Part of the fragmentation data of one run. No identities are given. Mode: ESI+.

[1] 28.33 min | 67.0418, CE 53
# mz	Int.
67.0293	1.00
66.0341	0.96

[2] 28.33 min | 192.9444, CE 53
# mz	Int.
152.0647	1.00
84.0666	0.84
57.3532	0.78
63.7373	0.77
65.9371	0.75
53.6164	0.68

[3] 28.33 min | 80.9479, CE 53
# mz	Int.
54.0343	1.00
53.9979	0.40

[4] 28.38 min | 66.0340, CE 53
# mz	Int.
66.0341	1.00
54.5362	0.04
57.6048	0.04
52.0527	0.03
57.4119	0.03

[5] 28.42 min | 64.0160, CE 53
# mz	Int.
64.0184	1.00
50.1492	0.30
59.7454	0.30

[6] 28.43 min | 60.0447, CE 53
# mz	Int.
60.0811	1.00
60.0447	0.19

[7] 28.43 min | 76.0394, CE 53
# mz	Int.
58.0655	1.00
58.3139	0.18

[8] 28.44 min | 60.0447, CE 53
# mz	Int.
58.3722	1.00

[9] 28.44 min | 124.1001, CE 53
# mz	Int.
77.0912	1.00
92.0024	0.52
68.8898	0.41

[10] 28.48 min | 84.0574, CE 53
# mz	Int.
56.0499	1.00
53.0026	0.98
67.9284	0.41

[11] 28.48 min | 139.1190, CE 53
# mz	Int.
92.1102	1.00
121.0399	0.31
93.0449	0.24

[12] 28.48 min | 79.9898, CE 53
# mz	Int.
58.7405	1.00
57.5920	0.89

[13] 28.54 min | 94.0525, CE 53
# mz	Int.
52.0187	1.00
67.0419	0.66
81.0506	0.52

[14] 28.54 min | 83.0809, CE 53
# mz	Int.
74.0966	1.00
50.1935	0.45
51.6829	0.45

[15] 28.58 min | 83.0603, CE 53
# mz	Int.
83.0604	1.00
72.5775	0.68

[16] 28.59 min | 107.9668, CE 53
# mz	Int.
62.9998	1.00
67.0417	0.22
55.9620	0.21

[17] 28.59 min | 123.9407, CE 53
# mz	Int.
77.0916	1.00
59.0679	0.26
92.0030	0.17
64.0453	0.16
117.0199	0.15

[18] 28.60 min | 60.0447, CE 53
# mz	Int.
59.8156	1.00
60.0926	0.89

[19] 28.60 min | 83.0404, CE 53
# mz	Int.
74.0965	1.00
59.0492	0.24
53.9977	0.19
73.0652	0.17

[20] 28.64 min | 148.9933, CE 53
# mz	Int.
90.9566	1.00
112.6674	0.97
62.5431	0.96
98.9308	0.92
75.8753	0.92
128.8005	0.90
65.8039	0.84
52.7303	0.79
51.0869	0.74

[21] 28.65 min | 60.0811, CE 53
# mz	Int.
60.0811	1.00
60.0447	0.18

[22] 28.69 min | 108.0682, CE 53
# mz	Int.
62.9998	1.00
92.0029	0.51
62.8894	0.38

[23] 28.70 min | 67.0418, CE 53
# mz	Int.
64.9990	1.00
59.6456	0.88
55.5242	0.83
57.4765	0.83
65.0503	0.79

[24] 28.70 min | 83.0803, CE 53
# mz	Int.
74.0965	1.00
53.4782	0.70
56.3359	0.59
58.6801	0.58
69.2961	0.58

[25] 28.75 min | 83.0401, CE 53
# mz	Int.
74.0966	1.00
58.0952	0.86

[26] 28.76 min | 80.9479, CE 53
# mz	Int.
54.0343	1.00
53.9979	0.41

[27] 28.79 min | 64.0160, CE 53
# mz	Int.
64.0184	1.00
57.9585	0.40
52.2926	0.36

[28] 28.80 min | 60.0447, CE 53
# mz	Int.
60.0811	1.00
60.0447	0.24

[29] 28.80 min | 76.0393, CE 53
# mz	Int.
58.0654	1.00
65.4639	0.34

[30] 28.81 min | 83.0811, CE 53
# mz	Int.
60.6132	1.00
59.4796	0.90
55.5100	0.80

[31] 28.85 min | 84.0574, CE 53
# mz	Int.
56.0498	1.00
53.0026	0.91
70.9684	0.33
50.8981	0.26

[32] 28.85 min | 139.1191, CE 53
# mz	Int.
92.1107	1.00
121.0401	0.65
107.8778	0.26
58.9420	0.24
124.9634	0.23

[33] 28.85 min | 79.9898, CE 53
# mz	Int.
52.0185	1.00
61.2044	0.97
66.3603	0.82
51.4169	0.73

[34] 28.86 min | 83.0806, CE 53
# mz	Int.
80.1959	1.00
72.7943	0.96
77.7272	0.95
81.4329	0.94
74.7049	0.86
51.7480	0.67

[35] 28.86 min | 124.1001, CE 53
# mz	Int.
77.0916	1.00
92.0002	0.47
59.0681	0.27
112.9631	0.26

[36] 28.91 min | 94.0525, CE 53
# mz	Int.
52.0186	1.00
94.0527	0.70
67.0417	0.58
73.0046	0.56
60.0409	0.46

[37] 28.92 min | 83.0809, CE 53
# mz	Int.
79.9456	1.00
61.3132	0.98
56.7833	0.94
53.3292	0.86

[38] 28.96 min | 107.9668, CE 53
# mz	Int.
62.9999	1.00
52.9358	0.37
54.9991	0.35

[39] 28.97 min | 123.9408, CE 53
# mz	Int.
77.0914	1.00
59.0681	0.37
88.0304	0.25
81.0528	0.24

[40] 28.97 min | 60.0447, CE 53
# mz	Int.
56.1211	1.00

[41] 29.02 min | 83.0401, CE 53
# mz	Int.
63.5864	1.00
61.9271	0.99

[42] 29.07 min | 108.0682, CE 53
# mz	Int.
62.9998	1.00
65.9354	0.74
55.0442	0.64

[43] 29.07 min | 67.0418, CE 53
# mz	Int.
59.6715	1.00

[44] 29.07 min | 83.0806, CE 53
# mz	Int.
78.4814	1.00
73.6364	0.89
59.4095	0.85
72.4476	0.82

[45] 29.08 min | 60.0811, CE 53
# mz	Int.
60.0811	1.00
60.0447	0.23

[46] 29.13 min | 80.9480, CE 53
# mz	Int.
54.0343	1.00
53.9978	0.42

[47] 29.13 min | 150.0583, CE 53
# mz	Int.
56.0498	1.00
61.0109	0.67
104.0527	0.51
118.0721	0.37
120.0793	0.33

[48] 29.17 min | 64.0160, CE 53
# mz	Int.
64.0184	1.00
58.4444	0.38
55.8696	0.37

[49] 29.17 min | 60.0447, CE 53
# mz	Int.
60.0811	1.00
60.0447	0.23

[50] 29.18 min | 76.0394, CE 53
# mz	Int.
58.0654	1.00
57.1448	0.22
57.6148	0.20
54.0036	0.20

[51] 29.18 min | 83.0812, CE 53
# mz	Int.
62.4848	1.00

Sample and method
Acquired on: Thermo Q Exactive Orbitrap
Study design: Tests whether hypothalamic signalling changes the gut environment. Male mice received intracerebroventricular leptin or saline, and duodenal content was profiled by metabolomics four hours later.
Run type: blank
Project: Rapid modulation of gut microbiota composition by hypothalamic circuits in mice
